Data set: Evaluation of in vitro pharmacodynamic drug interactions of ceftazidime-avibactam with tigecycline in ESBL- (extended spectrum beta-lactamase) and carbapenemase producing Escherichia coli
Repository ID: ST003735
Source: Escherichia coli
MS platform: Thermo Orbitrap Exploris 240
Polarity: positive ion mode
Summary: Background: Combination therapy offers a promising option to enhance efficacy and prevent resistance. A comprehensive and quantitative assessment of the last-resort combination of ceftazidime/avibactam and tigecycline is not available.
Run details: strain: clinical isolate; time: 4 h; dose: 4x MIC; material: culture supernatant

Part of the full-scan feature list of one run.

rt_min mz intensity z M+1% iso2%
5.45 453.2106 2.6e6 1 18 -
5.45 173.1283 2.3e6 - - -
5.45 629.3860 1.8e6 1 42 -
5.45 182.0923 1.5e6 - - -
5.45 229.1675 1.3e6 - - -
5.45 603.3704 7.0e5 - - -
5.45 417.2609 6.9e5 - - -
5.45 114.0912 5.9e5 - - -
5.45 60.5965 5.2e5 - - -
5.46 657.3784 5.7e6 1 31 9
5.46 92.1101 4.7e6 - - -
5.46 86.0991 8.3e5 - - -
5.46 580.3337 6.8e5 - - -
5.46 667.3685 5.7e5 1 55 -
5.46 691.3160 5.6e5 - - -
5.48 164.0705 4.7e6 1 11 -
5.48 378.2020 2.8e6 - - -
5.48 86.0980 1.7e6 - - -
5.48 566.3211 1.6e6 1 35 -
5.48 457.2636 7.0e5 - - -
5.48 433.2765 5.0e5 - - -
5.49 416.2583 4.7e6 - - -
5.49 132.1057 3.0e6 - - -
5.49 116.0817 2.6e6 - - -
5.49 86.0984 1.7e6 - - -
5.49 437.2367 1.5e6 - - -
5.49 156.0420 1.5e6 - - -
5.49 350.1473 1.1e6 1 18 -
5.49 677.4068 9.5e5 1 45 -
5.49 534.3386 5.9e5 - - -
5.49 701.3526 5.3e5 - - -
5.51 132.1052 2.6e6 - - -
5.51 384.1585 1.7e6 1 24 -
5.51 634.3436 1.4e6 1 40 -
5.51 612.3590 1.1e6 1 28 -
5.51 132.1226 1.0e6 - - -
5.51 86.1072 6.5e5 - - -
5.51 297.1555 6.4e5 - - -
5.53 221.0919 1.5e6 - - -
5.53 226.1465 9.3e5 - - -
5.53 537.3386 5.6e5 - - -
5.54 360.2126 5.0e6 1 20 -
5.54 233.1606 5.0e6 1 8 -
5.54 132.0653 1.5e6 - - -
5.54 118.0834 5.5e5 - - -
5.54 398.1684 5.2e5 - - -
5.56 585.3599 8.5e5 1 33 -
5.56 574.3439 7.1e5 - - -
5.57 209.1283 6.4e6 1 13 -
5.57 150.0582 2.8e6 - - -
5.57 394.1970 1.6e6 1 24 -
5.57 640.4018 9.4e5 1 33 -
5.59 212.1392 1.8e6 1 9 -
5.59 227.1519 1.3e6 - - -
5.59 575.3214 1.1e6 1 26 -
5.59 588.3019 1.0e6 1 28 -
5.59 159.0762 8.3e5 - - -
5.59 322.1758 7.0e5 - - -
5.60 133.1051 6.4e6 - - -
5.60 669.3594 8.9e5 1 46 -
5.60 603.3491 4.9e5 - - -
5.62 444.2125 5.4e6 1 22 7
5.62 118.0846 2.9e6 - - -
5.62 343.2337 1.0e6 - - -
5.62 226.1606 7.3e5 - - -
5.62 118.0827 6.6e5 - - -
5.62 274.1871 5.3e5 - - -
5.63 72.0806 2.8e6 1 8 -
5.63 140.0680 6.2e5 - - -
5.65 596.3393 2.0e6 1 34 -
5.65 296.1622 5.5e5 - - -
5.66 182.0810 1.0e6 - - -
5.66 589.3222 7.1e5 1 19 -
5.66 408.2125 6.6e5 1 24 -
5.66 521.2598 6.3e5 - - -
5.66 644.3314 5.9e5 1 22 -
5.68 344.1925 8.6e5 - - -
5.70 72.0806 2.1e6 1 10 -
5.71 118.0889 1.4e6 - - -
5.73 452.2499 2.9e6 1 24 -
5.73 358.1606 1.1e6 1 17 -
5.73 257.1468 9.1e5 - - -
5.74 227.1024 4.5e6 1 12 -
5.74 255.1584 1.1e6 - - -
5.74 119.0831 6.6e5 - - -
5.74 118.1036 6.1e5 - - -
5.76 488.3185 2.2e6 1 26 -
5.77 216.1358 2.2e6 - - -
5.77 72.0806 1.9e6 - - -
5.77 454.2657 8.2e5 1 22 -
5.79 70.0649 5.5e6 - - -
5.80 377.1850 2.2e6 1 14 -
5.80 379.2054 6.9e5 - - -
5.80 591.3166 5.3e5 - - -
5.82 314.2184 4.3e6 1 14 -
5.82 70.0637 2.9e6 - - -
5.82 320.1633 6.5e5 - - -
5.84 215.1468 5.0e6 - - -
5.84 546.3492 3.6e6 - - -
5.84 431.2973 2.6e6 1 27 -
